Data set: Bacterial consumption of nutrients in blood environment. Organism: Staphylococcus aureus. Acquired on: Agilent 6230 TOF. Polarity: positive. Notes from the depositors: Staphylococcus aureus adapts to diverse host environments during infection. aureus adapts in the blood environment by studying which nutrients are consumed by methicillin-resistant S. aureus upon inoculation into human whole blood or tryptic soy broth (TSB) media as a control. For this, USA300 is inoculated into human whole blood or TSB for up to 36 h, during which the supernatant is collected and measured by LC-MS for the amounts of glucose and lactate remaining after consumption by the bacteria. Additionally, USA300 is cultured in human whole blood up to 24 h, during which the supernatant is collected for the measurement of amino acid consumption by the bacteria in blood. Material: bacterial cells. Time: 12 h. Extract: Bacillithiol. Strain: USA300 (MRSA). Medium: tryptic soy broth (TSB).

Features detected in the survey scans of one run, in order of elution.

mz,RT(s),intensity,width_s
267.069,708,8.4e3,7
56.050,708,8.2e3,7
170.102,708,7.8e3,9
743.433,708,7.4e3,13
800.260,708,7.4e3,9
513.265,708,6.4e3,5
576.356,709,2.1e4,6
264.198,709,1.7e4,7
288.686,709,1.7e4,6
287.238,709,1.3e4,7
337.191,709,1.3e4,4
495.248,709,1.3e4,6
227.148,709,1.3e4,9
708.265,709,1.2e4,6
391.193,709,1.1e4,5
317.184,709,1.1e4,4
407.203,709,9.3e3,5
375.201,709,7.6e3,5
176.139,709,6.9e3,8
316.217,709,6.7e3,4
321.141,709,6.3e3,12
557.279,709,6.1e3,11
318.106,710,2.5e4,7
210.123,710,1.9e4,7
497.228,710,9.8e3,10
575.208,710,9.1e3,4
705.283,710,8.2e3,12
594.290,710,5.9e3,4
496.217,711,3.5e4,8
273.223,711,1.8e4,8
524.094,711,8.7e3,4
526.096,711,7.9e3,4
349.139,711,6.0e3,5
408.650,712,3.9e4,5
445.250,712,3.4e4,6
605.183,712,3.0e4,6
431.234,712,2.8e4,5
797.277,712,2.1e4,5
595.159,712,2.1e4,6
416.074,712,1.7e4,10
